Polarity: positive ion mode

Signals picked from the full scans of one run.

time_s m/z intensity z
4 171.981 9.1e0 -
6 129.055 9.7e0 -
7 119.046 5.7e0 -
7 169.965 3.0e0 -
7 101.058 7.1e0 -
8 143.041 4.1e0 -
8 111.032 2.4e1 -
8 117.950 1.1e1 -
8 110.027 3.0e0 -
9 139.959 1.2e1 -
9 185.029 8.1e0 -
10 281.065 5.1e0 -
10 165.056 5.1e0 -
10 102.018 1.4e1 -
10 249.038 8.1e0 -
10 116.958 2.0e0 -
11 165.442 2.0e0 -
11 159.966 2.2e1 -
12 282.884 3.0e0 -
12 100.516 4.1e0 -
12 381.799 2.0e0 -
13 143.963 2.7e1 -
13 112.038 3.0e0 -
13 131.988 3.0e0 -
13 107.954 1.0e1 -
13 110.016 7.1e0 -
13 291.868 3.0e0 -
14 125.985 3.0e0 -
15 147.063 6.0e0 -
15 120.026 2.0e0 -
16 101.043 1.0e1 -
16 155.962 5.1e0 -
16 165.059 4.1e0 -
16 310.888 4.0e0 -
16 128.951 2.2e1 -
17 100.516 5.1e0 -
18 145.928 1.6e1 -
18 252.885 2.0e0 -
19 303.885 1.2e1 -
19 106.991 6.1e0 -
19 110.019 3.0e0 -
19 143.963 3.4e1 -
19 100.926 4.1e0 -
19 144.993 4.1e0 -
19 102.103 4.1e0 -
20 125.986 3.0e0 -
20 149.961 1.5e1 -
21 107.081 3.0e0 -
21 173.004 2.0e0 -
21 129.038 1.0e1 -
23 149.947 1.3e1 -
23 137.062 2.0e0 -
23 114.969 9.8e0 -
24 100.516 3.0e0 -
24 130.969 7.4e1 -
25 139.024 1.9e1 -
25 128.958 2.2e1 -
25 171.991 8.6e0 -
25 115.960 4.1e0 -
25 161.986 3.0e0 -
26 135.952 1.2e1 -
26 210.920 6.8e0 -
26 119.058 6.0e0 -
27 424.763 2.0e0 -
27 139.027 1.7e1 -
27 138.981 5.1e0 -
27 124.950 3.0e0 -
28 117.935 1.3e1 -
29 157.034 4.1e0 -
29 100.946 3.0e0 -
29 112.027 1.9e0 -
30 143.963 3.9e1 -
31 118.943 1.2e1 -
31 171.985 5.1e0 -
32 117.938 1.4e1 -
32 142.964 2.1e1 -
32 128.948 1.6e1 -
32 201.001 5.1e0 -
32 149.031 3.0e0 -
33 107.952 1.0e1 -
33 214.949 2.0e0 -
33 193.926 1.5e1 -
35 149.957 2.2e1 -
35 184.979 1.8e1 -
35 102.018 8.6e0 -
36 107.072 4.1e0 -
36 139.020 2.2e1 -
36 105.955 2.0e0 -
37 147.943 5.1e0 -
37 130.007 1.1e1 -
37 146.949 5.1e0 -
37 126.963 4.1e0 -
38 130.970 6.6e1 -
39 151.963 9.6e0 -
39 338.847 6.1e0 -
39 328.834 3.0e0 -
41 531.879 1.3e1 -
42 139.029 1.6e1 -
42 153.040 6.8e1 -
42 267.023 1.2e1 -
42 107.004 1.1e1 -
43 123.044 4.9e1 -
43 642.910 4.7e1 -
43 642.810 2.9e1 -
43 611.861 1.8e1 -
43 214.918 5.4e1 -
43 133.003 5.1e1 -
43 105.002 4.4e1 -
43 110.266 2.6e1 -
44 641.854 5.3e1 -
47 1256.376 8.4e1 -
48 214.851 7.9e1 -
54 277.035 3.7e1 -
55 129.056 5.8e1 -
56 133.064 3.3e1 -
56 120.065 3.0e1 -
56 1189.422 7.4e1 -
56 1226.381 5.1e1 -
57 448.170 7.9e1 -
57 576.110 8.3e1 -
58 836.125 7.3e1 -
58 376.054 7.6e1 -
60 776.121 5.7e1 -
60 396.043 6.9e1 -
60 495.019 6.0e1 -
61 553.055 4.1e1 -
63 497.009 1.8e1 -
63 102.056 1.6e1 -
63 149.069 1.3e1 -
64 130.052 7.6e1 -
64 145.053 2.3e1 -
65 276.003 3.0e1 -
65 543.117 2.1e1 -
65 138.058 1.9e1 -
65 189.046 1.3e1 -
65 174.896 1.2e1 -
67 111.031 2.1e1 -
68 265.012 2.0e1 -
69 129.028 3.4e1 -
70 391.997 1.8e1 -
70 229.962 3.4e1 -
70 102.053 2.1e1 -
71 143.038 2.8e1 -
71 113.025 2.3e1 -
71 603.085 7.1e0 -
72 310.094 3.0e1 -
72 609.981 9.2e0 -
72 243.989 2.3e1 -
73 169.014 4.6e1 -
73 131.043 1.5e1 -
74 227.022 4.9e1 -
74 175.125 6.1e0 -
74 365.106 7.5e1 -
75 141.961 6.7e1 -
75 113.965 2.3e1 -
76 143.962 1.3e1 -
76 145.052 9.7e0 -
77 215.022 1.5e1 -
77 101.048 1.1e1 -
77 119.054 9.5e0 -
79 101.023 1.3e1 -
79 113.981 9.1e0 -
79 130.059 3.5e1 -
80 242.996 7.9e1 -
80 141.021 1.1e1 -
81 130.971 3.5e1 -
81 186.970 1.1e1 -
82 227.014 3.8e1 -
82 134.046 1.9e1 -
83 111.033 2.4e1 -
84 104.052 1.7e1 -
85 263.012 2.8e1 -
85 283.953 8.3e0 -
86 113.965 2.1e1 -
88 149.958 8.1e0 -
88 114.968 1.1e1 -
89 365.100 3.9e1 -
89 216.010 6.1e0 -
89 143.957 1.7e1 -
90 243.991 1.9e1 -
90 113.025 6.5e1 -
91 450.982 7.2e1 -
91 125.024 4.2e1 -
91 130.966 2.0e1 -
91 193.062 1.2e1 -
91 111.007 3.9e1 -
91 187.024 2.4e1 -
92 157.014 5.7e1 -
92 147.027 4.2e1 -
92 588.072 2.8e1 -
93 157.020 6.2e1 -
93 147.030 5.7e1 -
93 148.063 4.5e1 -
93 289.967 2.1e1 -
93 382.073 9.1e0 -
94 365.110 3.1e1 -
94 446.881 4.8e0 -
94 101.044 1.3e1 -
94 113.041 1.1e1 -
95 118.091 5.2e0 -
